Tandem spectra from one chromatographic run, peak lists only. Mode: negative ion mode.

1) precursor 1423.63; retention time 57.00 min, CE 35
472.84   11 / 604.54   33 / 712.49   11 / 861.81   19 / 923.54   13 / 930.49   15 / 936.53   39 / 984.22   17 / 985.46   38 / 1008.19   21 / 1012.66   13 / 1072.39   35 / 1157.74   16 / 1173.42   13 / 1175.97   23 / 1181.00   19 / 1192.63   16 / 1193.81   10 / 1216.82   100 / 1234.45   77 / 1241.87   21 / 1261.61   10 / 1318.68   38 / 1323.10   22 / 1339.79   69 / 1354.19   76 / 1360.61   11 / 1362.62   23 / 1363.61   10 / 1366.02   37 / 1379.71   100 / 1380.57   10 / 1381.52   96 / 1394.04   37 / 1404.88   9 / 1405.48   82

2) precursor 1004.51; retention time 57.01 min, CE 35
504.41   8 / 551.44   100 / 552.11   15 / 574.26   7 / 601.61   11 / 608.40   10 / 695.69   6 / 704.38   4 / 845.45   7 / 900.97   21 / 922.27   17 / 925.47   58 / 927.15   27 / 942.37   6 / 961.74   5 / 972.93   13 / 976.64   28

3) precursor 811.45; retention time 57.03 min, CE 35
337.11   4 / 425.41   7 / 453.43   23 / 473.49   35 / 513.26   4 / 541.48   19 / 543.62   5 / 569.33   7 / 631.48   100 / 649.50   17 / 767.45   9

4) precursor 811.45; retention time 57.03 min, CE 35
425.49   12 / 453.43   7 / 473.44   31 / 474.35   13 / 541.55   12 / 542.58   5 / 587.37   8 / 631.46   100 / 632.41   36 / 649.41   10 / 789.43   6

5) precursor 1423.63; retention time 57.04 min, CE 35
852.90   22 / 864.51   23 / 887.30   12 / 985.40   16 / 1013.42   6 / 1030.66   18 / 1111.57   31 / 1130.22   14 / 1193.10   9 / 1216.59   11 / 1217.38   20 / 1218.65   7 / 1235.02   5 / 1235.66   11 / 1236.78   10 / 1258.26   10 / 1261.59   21 / 1276.28   45 / 1320.18   9 / 1339.62   9 / 1356.64   32 / 1360.65   14 / 1362.27   22 / 1380.53   10 / 1381.78   100 / 1382.60   61 / 1391.58   18 / 1394.29   14

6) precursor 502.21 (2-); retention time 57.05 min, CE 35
265.30   10 / 275.31   8 / 309.31   11 / 345.25   6 / 354.33   19 / 398.46   24 / 407.34   7 / 420.42   5 / 429.29   13 / 429.98   4 / 471.39   13 / 472.07   9 / 472.98   4 / 493.48   94 / 533.42   68 / 534.44   19 / 549.46   9 / 550.85   11 / 551.48   52 / 552.53   16 / 633.45   19 / 634.51   4 / 647.47   32 / 648.50   10 / 665.40   27 / 666.58   10 / 691.40   16 / 692.42   7 / 709.44   100 / 710.44   31 / 779.41   11

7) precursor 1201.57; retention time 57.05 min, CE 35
719.43   4 / 749.41   7 / 763.55   5 / 851.45   4 / 871.53   11 / 907.40   8 / 923.48   4 / 925.52   11 / 967.48   47 / 977.57   4 / 991.61   4 / 995.62   16 / 1009.42   12 / 1013.46   15 / 1051.60   16 / 1055.47   4 / 1141.48   45 / 1159.54   100

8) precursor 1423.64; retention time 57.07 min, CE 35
756.30   35 / 850.49   15 / 851.69   9 / 879.70   48 / 983.23   36 / 1046.54   100 / 1111.73   14 / 1154.77   48 / 1175.54   10 / 1192.46   33 / 1214.89   48 / 1244.78   86 / 1262.88   23 / 1278.63   33 / 1307.59   47 / 1319.99   82 / 1363.82   28 / 1379.70   28 / 1406.61   26

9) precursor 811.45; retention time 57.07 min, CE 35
425.54   5 / 453.43   7 / 454.61   12 / 473.43   22 / 474.44   6 / 541.57   13 / 543.59   7 / 631.48   100 / 632.53   32 / 649.42   6 / 650.38   8 / 749.87   7 / 767.42   4

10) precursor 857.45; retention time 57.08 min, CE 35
241.14   28 / 329.37   41 / 403.23   41 / 440.92   61 / 443.34   38 / 465.43   26 / 473.20   43 / 524.41   48 / 579.49   8 / 623.53   82 / 649.27   100 / 665.55   11 / 670.92   29 / 679.51   25 / 707.22   71 / 750.84   60 / 761.92   10 / 767.42   42 / 796.49   62 / 807.44   45 / 812.16   12 / 813.66   12 / 814.39   63 / 819.13   25 / 821.18   70 / 823.70   49 / 835.32   29 / 839.49   100

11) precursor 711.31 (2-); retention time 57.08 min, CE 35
295.04   4 / 313.28   7 / 415.39   4 / 553.56   6 / 667.16   35 / 668.60   4 / 688.29   100 / 1257.29   8 / 1317.63   10

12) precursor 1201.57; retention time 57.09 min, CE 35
587.41   4 / 719.57   5 / 749.34   7 / 763.52   6 / 863.45   6 / 869.51   4 / 871.62   10 / 881.46   4 / 889.42   4 / 907.27   5 / 923.54   10 / 925.50   14 / 949.44   4 / 959.48   4 / 967.41   54 / 977.52   6 / 991.60   4 / 995.53   18 / 1009.65   12 / 1013.48   16 / 1031.55   4 / 1051.62   20 / 1055.58   6 / 1117.59   5 / 1141.56   58 / 1159.53   100

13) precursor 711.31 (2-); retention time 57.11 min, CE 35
283.23   4 / 415.22   14 / 416.21   4 / 486.71   7 / 504.47   11 / 553.43   5 / 634.83   8 / 637.03   14 / 665.31   11 / 666.43   6 / 667.24   19 / 687.55   24 / 688.24   100 / 690.53   11 / 692.55   11 / 693.39   10 / 1317.71   9

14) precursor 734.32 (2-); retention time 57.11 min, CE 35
222.36   14 / 253.39   16 / 262.22   15 / 275.23   56 / 277.38   10 / 300.18   13 / 454.42   21 / 514.81   9 / 537.29   15 / 541.45   22 / 587.70   15 / 603.60   24 / 604.40   21 / 618.46   20 / 636.04   9 / 642.68   34 / 644.14   32 / 646.19   11 / 653.09   52 / 654.65   18 / 661.80   18 / 666.86   11 / 674.74   17 / 684.57   59 / 689.05   64 / 689.96   53 / 690.58   48 / 695.74   19 / 698.12   100 / 711.05   18 / 715.38   91 / 724.58   22 / 854.62   29 / 1033.37   10 / 1173.59   17 / 1377.74   50

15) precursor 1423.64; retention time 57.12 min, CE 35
940.38   60 / 985.33   25 / 1085.81   33 / 1236.58   100 / 1259.72   24 / 1322.92   71 / 1365.78   19 / 1389.78   20 / 1403.91   13 / 1407.89   64 / 1408.69   38

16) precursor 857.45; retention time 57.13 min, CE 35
241.22   21 / 394.31   10 / 579.30   9 / 653.77   19 / 657.28   6 / 659.48   26 / 713.56   36 / 751.57   12 / 789.50   74 / 795.48   20 / 796.61   40 / 797.71   100 / 811.00   11 / 813.60   53 / 815.71   5 / 838.31   46 / 840.41   26

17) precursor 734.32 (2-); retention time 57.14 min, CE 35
302.10   19 / 345.32   75 / 403.43   22 / 434.24   6 / 450.19   18 / 455.84   7 / 488.61   23 / 512.08   12 / 526.42   6 / 554.46   28 / 576.34   6 / 582.32   11 / 609.22   18 / 624.41   11 / 632.56   17 / 633.22   9 / 650.93   11 / 652.73   12 / 655.32   45 / 658.96   13 / 674.68   58 / 688.29   67 / 689.45   62 / 690.70   13 / 691.30   33 / 693.15   11 / 696.35   10 / 697.34   14 / 698.29   9 / 704.35   42 / 710.88   33 / 714.35   39 / 716.08   100 / 717.10   46 / 1379.45   18 / 1422.53   19

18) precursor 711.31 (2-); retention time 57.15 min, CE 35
667.09   17 / 688.15   100 / 693.53   4 / 1275.59   4

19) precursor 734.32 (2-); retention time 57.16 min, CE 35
312.18   14 / 327.24   34 / 350.42   31 / 363.14   64 / 434.00   52 / 455.40   17 / 492.51   40 / 531.37   18 / 555.37   59 / 572.21   28 / 617.29   15 / 623.75   47 / 625.00   32 / 632.45   17 / 634.41   15 / 643.32   19 / 645.91   27 / 647.24   34 / 662.35   44 / 667.65   50 / 674.58   45 / 675.48   14 / 688.12   47 / 689.37   44 / 690.35   25 / 691.62   32 / 697.33   33 / 701.76   34 / 703.30   36 / 711.58   72 / 715.30   33 / 716.32   37 / 724.33   100 / 1377.33   14 / 1378.81   77 / 1396.54   13

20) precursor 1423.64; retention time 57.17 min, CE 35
564.51   41 / 940.10   12 / 1015.43   9 / 1092.66   7 / 1281.47   16 / 1303.81   40 / 1380.97   9 / 1383.85   34 / 1395.23   100 / 1405.60   10

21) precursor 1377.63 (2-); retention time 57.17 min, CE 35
605.52   4 / 719.49   6 / 749.62   5 / 763.54   4 / 863.44   7 / 871.43   6 / 877.48   9 / 881.49   8 / 925.57   9 / 967.57   28 / 1009.46   13 / 1025.56   20 / 1027.54   6 / 1033.24   8 / 1043.58   19 / 1051.47   11 / 1135.65   6 / 1153.61   18 / 1171.57   86 / 1189.54   73 / 1207.65   5 / 1213.47   15 / 1231.54   47 / 1273.68   6 / 1317.60   31 / 1335.67   100 / 1359.52   58 / 1915.57   17

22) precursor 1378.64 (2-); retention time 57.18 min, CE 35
817.57   11 / 863.50   5 / 877.51   10 / 878.50   7 / 881.48   5 / 923.36   6 / 967.55   22 / 968.52   12 / 1009.55   13 / 1010.52   8 / 1025.58   28 / 1026.67   12 / 1027.55   11 / 1033.43   6 / 1043.53   14 / 1051.64   10 / 1136.60   6 / 1153.45   15 / 1154.54   8 / 1171.60   79 / 1172.62   49 / 1189.54   70 / 1190.54   45 / 1213.54   18 / 1231.52   40 / 1232.56   32 / 1273.47   14 / 1274.73   8 / 1316.99   7 / 1317.79   13 / 1318.58   8 / 1335.65   100 / 1336.73   71 / 1359.55   44 / 1360.57   23 / 1419.71   6

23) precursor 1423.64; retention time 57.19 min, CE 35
657.02   38 / 1189.67   98 / 1347.07   39 / 1363.39   63 / 1364.61   52 / 1386.00   15 / 1402.79   20 / 1406.97   100

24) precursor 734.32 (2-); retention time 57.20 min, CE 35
225.17   24 / 367.96   14 / 406.21   19 / 413.25   13 / 420.59   5 / 445.52   10 / 448.90   11 / 452.33   7 / 457.25   15 / 459.93   4 / 472.41   8 / 533.51   6 / 600.48   4 / 617.17   11 / 625.53   29 / 654.80   7 / 660.36   34 / 673.59   11 / 675.80   33 / 687.92   9 / 688.80   100 / 689.49   64 / 691.49   5 / 692.57   13 / 695.92   38 / 704.52   14 / 711.89   37 / 713.01   32 / 715.10   39 / 716.12   10 / 966.50   6 / 990.97   9 / 1377.45   20 / 1378.48   13 / 1379.16   8 / 1395.53   5

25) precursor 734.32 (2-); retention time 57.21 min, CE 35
458.64   4 / 482.06   4 / 505.12   4 / 510.41   5 / 537.67   7 / 558.36   10 / 559.06   6 / 561.23   11 / 585.51   4 / 600.18   9 / 610.68   8 / 614.46   8 / 628.91   4 / 646.40   36 / 673.47   4 / 674.39   15 / 688.30   60 / 689.66   38 / 690.62   13 / 693.22   22 / 698.99   16 / 702.35   6 / 704.43   10 / 710.94   100 / 712.41   12 / 716.47   17 / 717.43   9 / 718.96   9 / 1377.67   5 / 1378.44   8 / 1379.89   5 / 1387.31   6

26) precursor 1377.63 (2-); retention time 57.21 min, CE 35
749.48   5 / 863.52   7 / 877.40   10 / 895.47   5 / 923.52   5 / 925.54   7 / 967.56   21 / 991.23   6 / 1007.70   5 / 1009.60   12 / 1025.60   25 / 1027.54   14 / 1043.48   14 / 1051.47   11 / 1135.64   4 / 1153.64   20 / 1171.60   84 / 1189.60   67 / 1207.61   6 / 1213.45   15 / 1231.51   60 / 1273.36   15 / 1317.47   31 / 1335.59   100 / 1359.62   42

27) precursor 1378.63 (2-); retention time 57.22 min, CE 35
749.44   10 / 763.47   7 / 835.59   7 / 863.40   9 / 877.33   19 / 881.51   13 / 923.39   17 / 967.54   21 / 968.44   7 / 1009.62   10 / 1025.48   20 / 1026.58   9 / 1027.61   16 / 1028.69   10 / 1043.53   13 / 1051.52   15 / 1052.53   9 / 1153.37   11 / 1154.59   9 / 1171.64   79 / 1172.71   66 / 1189.50   77 / 1190.54   43 / 1213.59   30 / 1231.49   50 / 1232.60   36 / 1273.47   10 / 1300.41   8 / 1317.63   27 / 1318.56   17 / 1335.54   100 / 1336.58   68 / 1359.47   45 / 1360.54   51 / 1420.68   9 / 1981.74   8

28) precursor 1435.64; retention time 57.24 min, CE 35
749.60   6 / 781.57   9 / 791.40   6 / 817.53   11 / 835.36   5 / 859.54   7 / 863.65   5 / 877.40   41 / 881.64   5 / 919.22   15 / 923.56   17 / 961.28   8 / 967.38   5 / 1025.48   21 / 1033.41   7 / 1043.72   9 / 1051.60   8 / 1061.76   6 / 1067.49   11 / 1075.31   17 / 1085.45   9 / 1093.52   18 / 1169.46   31 / 1187.50   60 / 1205.57   36 / 1211.46   10 / 1229.55   59 / 1247.48   68 / 1271.45   16 / 1273.66   25 / 1289.48   62 / 1315.44   5 / 1331.36   20 / 1375.65   50 / 1393.53   100 / 1417.54   40

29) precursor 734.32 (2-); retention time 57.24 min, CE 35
254.19   8 / 272.89   7 / 381.39   22 / 412.36   14 / 425.44   7 / 432.39   5 / 435.17   22 / 482.39   6 / 484.98   7 / 505.38   6 / 539.96   18 / 548.51   17 / 553.49   23 / 560.59   7 / 591.20   8 / 604.62   14 / 616.25   26 / 636.20   29 / 647.61   6 / 675.74   28 / 690.30   100 / 696.53   9 / 699.63   13 / 710.91   83 / 712.74   42 / 716.61   82 / 725.61   20 / 791.20   10 / 997.27   7 / 1010.72   4 / 1333.59   6

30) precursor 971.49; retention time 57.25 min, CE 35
329.65   10 / 365.12   11 / 383.92   15 / 451.37   16 / 481.50   36 / 485.78   28 / 486.58   10 / 487.39   17 / 517.47   11 / 539.34   22 / 554.66   21 / 555.58   24 / 585.32   12 / 601.17   23 / 601.78   19 / 629.49   8 / 645.60   100 / 659.35   16 / 729.21   9 / 731.49   11 / 753.37   10 / 767.41   9 / 781.53   14 / 809.31   45 / 813.51   16 / 855.35   55 / 870.59   10 / 891.71   24 / 909.44   55 / 926.73   8 / 927.63   19 / 929.18   10 / 935.35   23 / 940.39   23 / 941.68   19 / 953.49   81

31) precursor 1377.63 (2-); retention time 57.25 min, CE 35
817.59   13 / 863.49   4 / 871.69   4 / 877.48   14 / 881.71   6 / 895.72   5 / 923.49   5 / 925.63   10 / 967.57   9 / 991.59   5 / 1007.51   5 / 1009.42   11 / 1025.46   23 / 1027.57   18 / 1033.46   5 / 1043.59   16 / 1051.54   7 / 1135.53   7 / 1153.50   16 / 1171.62   100 / 1189.54   86 / 1213.47   23 / 1231.50   56 / 1273.43   12 / 1275.71   5 / 1317.55   37 / 1335.68   100 / 1359.46   32

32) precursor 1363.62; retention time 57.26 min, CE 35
739.56   4 / 749.46   6 / 763.62   6 / 817.54   6 / 845.39   4 / 863.42   6 / 877.13   5 / 877.74   6 / 881.48   5 / 919.38   6 / 923.57   5 / 925.62   7 / 967.55   17 / 991.34   5 / 995.40   19 / 1009.54   11 / 1013.53   18 / 1033.39   4 / 1051.51   10 / 1139.59   27 / 1157.54   75 / 1175.52   53 / 1199.59   20 / 1201.54   9 / 1217.47   40 / 1243.59   4 / 1259.55   17 / 1261.40   5 / 1303.58   60 / 1321.60   100 / 1345.46   33 / 1347.59   15 / 1348.62   11

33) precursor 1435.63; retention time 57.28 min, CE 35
673.47   7 / 799.50   7 / 809.38   6 / 817.46   11 / 859.32   7 / 877.38   39 / 881.49   10 / 919.43   21 / 923.38   7 / 961.44   8 / 967.32   10 / 1007.57   6 / 1025.57   11 / 1033.42   11 / 1043.49   12 / 1051.57   6 / 1067.48   8 / 1075.31   16 / 1093.58   17 / 1127.57   10 / 1151.48   7 / 1169.41   24 / 1187.54   47 / 1205.54   38 / 1223.70   9 / 1229.56   52 / 1247.45   100 / 1255.45   5 / 1271.47   11 / 1273.41   9 / 1289.48   47 / 1331.48   16 / 1351.80   6 / 1375.45   57 / 1393.60   88 / 1417.58   25

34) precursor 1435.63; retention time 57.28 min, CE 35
809.46   9 / 835.46   8 / 859.30   19 / 877.46   45 / 878.63   14 / 919.41   21 / 1043.54   10 / 1044.39   12 / 1051.52   12 / 1067.50   23 / 1075.16   26 / 1093.38   34 / 1151.59   10 / 1169.56   27 / 1170.57   10 / 1187.68   36 / 1188.65   25 / 1205.57   33 / 1206.51   20 / 1229.47   73 / 1230.58   28 / 1247.48   73 / 1248.52   45 / 1271.64   16 / 1273.60   15 / 1274.73   19 / 1289.37   60 / 1290.41   21 / 1331.34   11 / 1332.22   14 / 1375.68   63 / 1376.70   12 / 1393.55   100 / 1394.70   54 / 1417.47   46 / 1418.44   26

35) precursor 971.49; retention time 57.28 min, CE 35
329.40   6 / 450.72   6 / 451.65   14 / 461.57   10 / 465.40   5 / 471.12   37 / 498.24   10 / 499.25   8 / 532.06   7 / 539.74   31 / 544.28   12 / 555.75   27 / 567.29   13 / 577.37   5 / 611.65   12 / 636.39   9 / 644.57   9 / 645.71   29 / 663.85   12 / 725.50   5 / 729.71   15 / 763.73   7 / 809.75   50 / 825.42   14 / 839.47   4 / 873.87   7 / 909.52   83 / 912.38   6 / 925.10   8 / 926.51   12 / 927.29   16 / 935.79   7 / 941.40   29 / 948.76   5 / 953.38   100 / 956.27   6

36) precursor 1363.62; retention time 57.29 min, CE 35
719.49   7 / 763.51   5 / 781.38   4 / 791.44   5 / 817.53   9 / 835.64   6 / 851.62   4 / 877.54   20 / 923.49   5 / 925.46   6 / 967.56   26 / 995.44   18 / 1009.51   8 / 1013.55   11 / 1033.24   5 / 1051.48   10 / 1121.72   5 / 1139.59   25 / 1157.58   97 / 1175.61   62 / 1199.56   17 / 1201.49   9 / 1217.44   34 / 1243.44   6 / 1258.92   4 / 1259.59   13 / 1261.64   5 / 1303.53   48 / 1306.25   4 / 1321.53   100 / 1345.43   31 / 1347.53   23 / 1348.57   11

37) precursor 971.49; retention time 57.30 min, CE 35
424.17   22 / 466.51   16 / 471.51   10 / 485.45   14 / 487.53   9 / 493.62   24 / 538.66   17 / 539.90   14 / 540.67   25 / 556.53   23 / 585.46   23 / 630.56   12 / 646.52   51 / 664.65   9 / 672.14   23 / 674.56   18 / 707.69   25 / 730.83   67 / 750.15   22 / 770.52   20 / 809.44   17 / 810.35   13 / 811.44   14 / 828.60   43 / 857.70   9 / 899.21   28 / 908.99   9 / 909.64   100 / 910.71   86 / 913.06   15 / 913.66   15 / 942.19   17 / 950.70   28 / 953.70   74 / 954.41   17 / 957.53   20

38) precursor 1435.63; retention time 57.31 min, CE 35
541.65   4 / 673.45   8 / 781.61   17 / 809.73   7 / 817.28   7 / 835.50   12 / 845.62   9 / 859.55   5 / 877.52   30 / 881.44   7 / 919.23   20 / 923.43   13 / 961.44   9 / 967.56   7 / 1025.45   22 / 1033.45   5 / 1043.56   9 / 1075.31   16 / 1085.35   11 / 1093.56   22 / 1151.81   6 / 1169.46   28 / 1187.55   68 / 1205.53   35 / 1211.46   11 / 1229.50   65 / 1247.62   89 / 1255.66   5 / 1271.52   13 / 1273.53   30 / 1289.53   51 / 1315.65   4 / 1331.55   18 / 1375.56   57 / 1393.54   100 / 1417.38   35

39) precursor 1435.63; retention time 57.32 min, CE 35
817.62   13 / 877.42   26 / 878.45   21 / 919.53   28 / 1026.59   18 / 1043.51   12 / 1067.54   10 / 1075.28   16 / 1086.44   10 / 1093.67   22 / 1094.65   13 / 1133.56   12 / 1169.61   40 / 1170.60   33 / 1187.61   38 / 1188.73   35 / 1205.70   37 / 1206.74   21 / 1223.55   10 / 1229.47   45 / 1230.48   26 / 1247.50   100 / 1248.60   54 / 1271.41   20 / 1273.66   24 / 1274.55   15 / 1289.47   45 / 1290.50   44 / 1331.75   31 / 1332.57   23 / 1375.51   39 / 1376.59   33 / 1393.55   79 / 1394.70   63 / 1417.50   50 / 1418.52   47

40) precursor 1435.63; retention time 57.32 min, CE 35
781.75   9 / 860.48   10 / 877.37   20 / 878.47   24 / 919.43   10 / 920.56   23 / 1008.45   10 / 1026.55   13 / 1068.69   9 / 1076.32   23 / 1094.40   23 / 1152.66   10 / 1170.67   32 / 1187.67   12 / 1188.74   53 / 1189.69   12 / 1206.60   49 / 1212.46   10 / 1229.45   14 / 1230.54   66 / 1247.67   17 / 1248.46   80 / 1249.57   18 / 1272.46   15 / 1273.59   11 / 1274.69   32 / 1290.37   61 / 1291.62   16 / 1332.57   15 / 1376.54   50 / 1377.72   16 / 1393.94   14 / 1394.60   100 / 1395.55   36 / 1418.35   58 / 1419.42   21

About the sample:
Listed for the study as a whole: food metagenome, blank sample
Acquired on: LTQ-FT (Thermo Fisher Scientific)
Sample: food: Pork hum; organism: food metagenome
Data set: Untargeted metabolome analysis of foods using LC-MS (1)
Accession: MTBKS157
